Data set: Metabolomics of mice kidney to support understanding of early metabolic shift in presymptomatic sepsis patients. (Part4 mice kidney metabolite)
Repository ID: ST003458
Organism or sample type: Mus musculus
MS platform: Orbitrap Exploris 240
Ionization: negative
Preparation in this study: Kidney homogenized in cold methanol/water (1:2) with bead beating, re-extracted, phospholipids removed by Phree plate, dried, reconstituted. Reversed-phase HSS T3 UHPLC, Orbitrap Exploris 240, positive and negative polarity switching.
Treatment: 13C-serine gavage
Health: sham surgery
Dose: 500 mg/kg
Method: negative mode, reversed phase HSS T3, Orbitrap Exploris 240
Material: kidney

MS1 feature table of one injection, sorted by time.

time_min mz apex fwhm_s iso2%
9.26 470.074 5.0e4 3 -
9.27 418.130 1.3e5 3 -
9.27 430.130 9.6e4 3 -
9.27 434.049 8.4e4 3 -
9.27 431.107 7.7e4 4 -
9.27 136.892 7.0e4 10 -
9.27 490.131 4.1e4 3 -
9.27 436.046 4.0e4 3 -
9.28 349.867 5.3e4 18 -
9.28 384.874 4.4e4 18 -
9.29 738.767 4.1e4 16 -
9.30 250.145 7.8e4 3 -
9.31 371.291 6.8e4 4 -
9.31 678.796 4.2e4 5 -
9.33 754.739 4.0e4 27 -
9.34 620.763 1.1e5 324 -
9.34 316.801 5.1e4 61 -
9.35 209.923 8.1e4 14 -
9.35 452.923 5.0e4 84 -
9.35 561.864 4.8e4 3 -
9.35 262.858 4.7e4 13 -
9.35 309.857 4.6e4 33 -
9.40 223.902 9.8e4 9 -
9.40 361.167 8.1e4 3 -
9.40 378.157 6.1e4 3 -
9.40 429.154 4.5e4 3 -
9.40 564.197 4.3e4 10 -
9.41 529.305 3.0e5 4 -
9.41 505.172 1.1e5 9 -
9.41 539.102 8.4e4 7 -
9.41 529.147 7.4e4 8 -
9.41 607.090 6.8e4 7 -
9.41 486.160 4.2e4 7 -
9.42 393.172 3.1e5 7 -
9.42 482.166 3.1e5 8 55
9.42 492.195 2.3e5 9 31
9.42 461.159 1.3e5 7 -
9.42 471.115 1.2e5 6 -
9.42 410.162 1.1e5 5 -
9.42 502.224 1.0e5 10 -
9.42 520.140 4.6e4 9 -
9.42 747.691 4.1e4 65 -
9.43 666.059 5.5e4 13 -
9.43 197.808 4.5e4 7 -
9.45 193.877 1.9e5 20 -
9.45 151.884 6.0e4 14 -
9.45 794.084 5.3e4 10 -
9.45 288.936 4.2e4 36 -
9.46 675.078 6.6e4 5 -
9.46 507.170 4.0e4 8 -
9.47 515.201 5.7e4 10 -
9.47 250.884 4.0e4 14 -
9.48 573.332 2.0e5 4 -
9.48 485.166 6.5e4 9 -
9.48 496.790 5.8e4 7 -
9.48 324.835 4.6e4 16 -
9.48 102.957 4.3e4 20 -
9.48 216.883 4.0e4 43 -
9.49 353.849 5.3e4 30 -
9.50 153.900 9.1e4 47 -
9.50 102.934 7.9e4 45 -
9.52 223.901 9.2e4 8 -
9.53 617.358 1.1e5 5 -
9.53 325.906 4.2e4 12 -
9.54 191.932 5.0e4 56 -
9.54 754.739 4.0e4 3 -
9.55 622.707 4.7e4 30 -
9.56 661.384 8.4e4 4 -
9.56 292.883 4.1e4 19 -
9.56 538.801 4.1e4 13 -
9.56 210.867 4.0e4 25 -
9.60 527.808 4.4e4 24 -
9.61 176.875 5.4e4 5 -
9.61 705.410 5.0e4 3 -
9.61 99.962 4.2e4 11 -
9.62 223.902 1.2e5 10 -
9.62 278.889 4.2e4 76 -
9.62 136.984 4.2e4 35 -
9.63 231.871 4.5e4 45 -
9.63 178.911 4.4e4 37 -
9.63 582.881 4.0e4 74 -
9.64 102.934 8.9e4 83 -
9.66 175.910 4.0e4 25 -
9.69 339.807 4.8e4 7 -
9.70 183.856 2.3e5 4 -
9.70 199.851 1.9e5 5 -
9.70 338.874 1.8e5 3 -
9.70 219.951 1.5e5 14 -
9.70 235.827 1.4e5 3 -
9.70 515.823 1.1e5 3 -
9.70 297.865 9.0e4 3 -
9.70 132.923 7.9e4 5 -
9.70 561.865 7.6e4 4 -
9.70 350.858 6.8e4 3 -
9.70 202.929 6.1e4 8 -
9.70 451.808 5.8e4 27 -
9.70 418.846 4.8e4 26 -
9.70 673.742 4.7e4 11 -
9.70 342.825 4.7e4 7 -
9.70 176.949 4.1e4 6 -
